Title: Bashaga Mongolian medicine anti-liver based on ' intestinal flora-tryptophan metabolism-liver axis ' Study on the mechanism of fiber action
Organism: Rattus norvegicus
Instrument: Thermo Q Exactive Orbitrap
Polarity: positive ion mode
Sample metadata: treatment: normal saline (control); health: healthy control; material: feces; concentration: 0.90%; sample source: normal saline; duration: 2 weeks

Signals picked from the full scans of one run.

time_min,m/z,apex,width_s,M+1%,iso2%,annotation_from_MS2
1.39,265.1120,8.3e6,6,-,-,Thiamine; C12H17N4OS [M]+
1.39,250.9851,5.9e6,12,6,9,
1.39,148.0970,5.7e6,10,7,-,
1.39,202.0713,5.4e6,8,-,-,
1.39,176.1284,4.7e6,8,-,-,
1.39,265.0009,2.9e6,8,-,-,
1.39,174.0764,2.6e6,15,-,-,
1.39,175.1080,2.6e6,17,-,-,
1.42,365.1058,9.1e6,12,13,-,
1.42,225.1236,4.3e6,10,-,-,C11H17N2O3+
1.42,289.0570,3.4e6,10,25,-,
1.42,192.9797,2.8e6,8,-,-,
1.42,160.0971,2.7e6,17,-,-,
1.46,118.0867,3.5e7,8,6,-,
1.46,116.0711,2.8e7,10,5,-,C5H10NO2+
1.46,132.1022,1.4e7,8,-,-,C6H14NO2+
1.46,360.1503,1.4e7,12,12,-,
1.46,325.1132,1.2e7,10,11,3,
1.46,370.0834,8.7e6,8,24,-,
1.46,146.1178,8.2e6,10,-,-,C7H16NO2+
1.46,541.1417,7.4e6,8,-,-,
1.46,443.0486,6.9e6,15,19,8,
1.46,145.0498,5.5e6,15,7,-,
1.46,186.0764,4.5e6,12,-,-,
1.46,222.0975,3.6e6,12,-,-,
1.46,127.0393,3.1e6,15,-,-,
1.46,163.0603,2.8e6,17,-,-,
1.46,739.1584,2.7e6,8,-,-,
1.46,168.0658,2.5e6,15,-,-,
1.49,138.0552,9.1e6,11,8,-,
1.49,161.0924,3.0e6,10,-,-,
1.49,144.0658,2.7e6,17,-,-,
1.52,148.1334,4.5e8,8,-,-,C7H18NO2+
1.52,141.0661,3.1e7,11,-,-,
1.52,176.0920,7.6e6,11,-,-,C7H14NO4+
1.52,130.0866,5.1e6,11,-,-,
1.52,276.1193,4.3e6,11,11,-,C10H18N3O6+
1.52,219.0978,3.2e6,11,-,-,
1.52,140.0708,3.1e6,11,-,-,
1.52,189.1236,3.1e6,11,-,-,
1.52,160.1335,3.0e6,9,-,-,
1.52,202.0825,2.9e6,8,-,-,
1.52,290.1348,2.8e6,9,13,17,
1.52,190.1077,2.7e6,17,-,-,
1.52,303.1189,2.5e6,8,-,-,
1.52,266.1601,2.5e6,13,-,-,
1.52,144.1023,2.5e6,11,-,-,
1.52,246.1087,2.4e6,8,-,-,
1.56,559.0959,2.5e6,13,20,-,
1.56,184.0720,2.4e6,13,8,-,
1.81,159.9694,2.9e7,53,3,6,
1.81,128.9511,3.1e6,32,3,-,
1.81,200.9727,2.7e6,36,-,-,
1.99,118.0867,9.2e6,15,6,-,
2.09,132.1022,4.8e6,11,5,-,
2.09,160.1334,4.0e6,11,10,-,
2.09,130.0866,3.7e6,11,7,-,
2.09,141.0661,2.3e6,11,-,-,
2.13,136.0621,1.5e8,8,6,-,Adenine; C5H5N5 [M+H]+
2.13,290.1349,7.2e6,11,10,5,C11H20N3O6+
2.13,186.0876,5.9e6,8,8,-,C7H12N3O3+
2.13,246.1339,5.4e6,13,13,-,C11H20NO5+
2.13,264.1445,5.2e6,13,12,-,
2.13,146.1178,3.9e6,8,-,-,C7H16NO2+
2.13,137.0591,2.5e6,8,-,-,
2.16,113.0351,1.5e7,9,4,-,Uracil; C4H4N2O2 [M+H]+
2.16,238.1553,3.3e6,13,12,-,C12H20N3O2+
2.16,212.9596,3.3e6,9,-,-,
2.16,174.1128,3.1e6,11,6,-,
2.20,150.0586,1.3e7,11,3,61,C5H11NO2S [M+H]+
2.20,155.0818,8.9e6,13,7,-,C7H11N2O2+
2.20,133.0321,4.3e6,11,5,5,
2.20,137.0711,3.2e6,11,7,-,
2.24,124.0397,8.8e7,11,7,-,C6H6NO2+
2.24,139.0505,1.1e7,11,6,1,Urocanic acid; C6H6N2O2 [M+H]+
2.27,128.9511,2.7e6,21,-,-,
2.38,131.9746,3.7e6,48,-,-,
2.38,158.9617,2.8e6,52,-,-,
2.38,155.9747,2.5e6,14,-,-,
2.41,141.9589,5.8e7,57,2,-,
2.41,139.9635,3.5e6,55,-,-,
2.44,137.0461,1.0e8,6,5,-,
2.44,153.0410,3.7e7,6,5,-,
2.44,170.0815,1.4e7,8,-,-,pyridoxine; C8H11NO3 [M+H]+
2.44,146.1178,1.0e7,8,-,-,C7H16NO2+
2.44,299.1605,7.4e6,8,15,-,
2.44,176.1285,7.1e6,8,-,-,
2.44,230.1867,6.3e6,6,-,-,
2.44,260.1245,6.2e6,8,-,-,
2.44,230.1390,5.0e6,8,-,-,
2.44,152.0709,5.0e6,8,-,-,
2.44,192.1598,4.9e6,12,-,-,
2.44,160.0607,4.5e6,10,-,-,
2.44,156.0658,4.3e6,12,-,-,
2.44,232.1547,3.5e6,8,-,-,
2.44,259.1293,3.4e6,14,-,-,
2.44,363.1402,3.1e6,6,-,-,
2.44,234.1339,2.9e6,8,-,-,
2.44,244.1184,2.7e6,6,-,-,
2.44,248.1496,2.6e6,6,-,-,
2.44,264.1446,2.6e6,8,-,-,
2.44,200.1034,2.6e6,8,-,-,
2.44,188.0921,2.6e6,10,-,-,
2.44,195.1132,2.3e6,14,-,-,
2.47,182.0816,1.6e7,10,9,-,C9H12NO3+
2.47,204.1346,4.8e6,8,-,-,C8H18N3O3+
2.47,247.1292,4.0e6,12,12,-,C10H19N2O5+
2.47,272.1244,2.9e6,10,-,-,
2.47,268.1044,2.6e6,10,-,-,
2.47,138.0552,2.5e6,12,-,-,
2.51,174.1241,1.2e7,8,6,-,C7H16N3O2+
2.51,209.1288,8.1e6,10,12,-,
2.51,136.0760,6.8e6,8,-,-,
2.51,136.0621,5.5e6,8,-,-,
2.51,252.1095,5.3e6,8,-,-,C10H14N5O3+
2.51,165.0550,4.8e6,8,-,-,C9H9O3+
2.51,276.1082,4.4e6,10,-,-,
2.51,239.1393,3.2e6,15,-,-,
2.51,267.1343,3.1e6,21,-,-,
2.51,230.1139,2.4e6,14,-,-,
2.54,196.0972,5.2e7,8,11,-,C10H14NO3+
2.54,184.0608,8.1e6,15,9,-,
2.54,261.1449,4.9e6,11,16,-,C11H21N2O5+
2.58,132.1023,5.5e7,11,7,-,
2.58,150.0917,1.4e7,9,10,-,C9H12NO+
2.58,180.1023,3.2e6,11,-,-,
2.58,215.1394,3.1e6,11,-,-,C10H19N2O3+
2.58,166.0502,2.8e6,11,-,-,
2.61,113.9642,2.2e7,74,2,-,
2.61,210.1129,6.7e6,11,12,-,C11H16NO3+
2.61,127.0506,2.7e6,11,-,-,
2.65,269.1500,4.5e6,15,14,-,
2.65,324.1811,3.9e6,9,-,-,
2.65,217.1551,3.2e6,11,-,-,
2.72,120.0813,4.5e7,9,10,-,C8H10N+
2.72,166.0866,3.7e7,9,-,-,Phenylalanine; C9H11NO2 [M+H]+
2.72,226.1078,2.8e7,9,12,-,C11H16NO4+
2.72,223.1445,9.6e6,9,11,-,
2.72,336.1558,5.2e6,9,-,-,
2.72,260.1609,2.3e6,11,-,-,
2.76,220.1184,9.0e6,9,-,-,pantothenic acid; C9H17NO5 [M+H]+
2.76,346.1653,7.2e6,6,23,-,
2.76,283.1656,4.6e6,9,-,-,
2.76,233.1500,3.6e6,11,-,-,C10H21N2O4+
2.76,128.1438,3.0e6,11,-,-,C8H18N+
2.76,265.1551,2.9e6,13,22,-,
2.76,228.0506,2.6e6,9,-,-,
2.79,229.1551,5.9e6,13,13,-,
2.83,271.1656,3.5e7,8,14,-,
2.83,158.0815,3.4e6,8,-,-,C7H12NO3+
2.83,237.1601,3.0e6,15,16,-,
2.83,206.0452,2.9e6,8,-,-,
2.86,295.1657,2.0e7,9,16,-,
2.86,188.0710,1.3e7,9,-,-,
2.86,231.1707,9.2e6,11,11,-,
2.86,208.0608,6.0e6,9,-,-,C10H10NO4+
2.86,240.1234,4.9e6,9,-,-,C12H18NO4+
2.86,261.1450,3.8e6,9,-,-,C11H21N2O5+
2.86,311.1606,3.3e6,11,14,-,
2.90,110.0206,2.6e7,55,-,-,
2.90,182.9856,1.2e7,32,5,-,
2.90,205.0976,5.5e6,9,-,-,Tryptophan; C11H12N2O2 [M+H]+
2.90,297.1813,2.5e6,11,14,-,
2.90,319.1657,2.4e6,13,-,-,
2.93,325.1763,1.8e7,11,17,-,
2.93,310.1476,4.0e6,9,-,-,
2.93,309.1813,3.4e6,11,19,-,
2.93,197.1289,3.3e6,9,-,-,C10H17N2O2+
2.93,234.1242,2.4e6,9,12,-,C12H16N3O2+
2.97,180.1023,2.7e6,11,-,-,C10H14NO2+
3.01,263.1392,2.9e6,11,15,-,
3.01,144.0811,2.7e6,11,-,-,C10H10N+
3.04,190.0502,2.8e7,11,10,-,
3.04,245.1864,7.3e6,8,14,-,
3.04,302.1966,4.4e6,6,-,-,
3.04,165.0550,3.5e6,13,-,-,
3.04,278.1967,3.0e6,8,12,-,
3.08,162.0552,9.2e7,8,9,-,C9H8NO2+
3.08,208.0608,7.8e7,8,11,-,C10H10NO4+
3.08,122.0969,3.3e7,8,8,-,C8H12N+
3.08,258.2067,1.2e7,8,-,-,C14H28NO3+
3.08,172.5203,7.4e6,11,12,-,
3.08,303.0066,5.6e6,11,13,-,
3.08,138.0552,5.4e6,8,-,-,C7H8NO2+
3.08,275.1392,5.2e6,8,-,-,C15H19N2O3+
3.08,469.0334,4.6e6,6,-,-,
3.08,230.0427,4.1e6,6,-,-,
3.08,134.0604,3.1e6,13,-,-,
3.11,231.1131,3.3e6,8,14,-,
3.18,130.1594,2.5e8,11,0,-,
3.18,131.1627,2.2e7,11,3,-,
3.18,269.1750,7.1e6,10,15,-,C15H25O4+
3.18,279.1707,2.8e6,11,17,-,
3.18,333.1338,2.6e6,8,24,-,
3.22,154.9905,2.6e7,79,4,-,
3.22,179.0706,6.5e6,10,-,-,
3.22,306.1914,5.1e6,10,-,-,C14H28NO6+
3.22,235.1696,4.0e6,10,20,-,
3.22,637.2872,3.3e6,8,33,-,
3.25,566.4283,2.0e7,8,34,7,
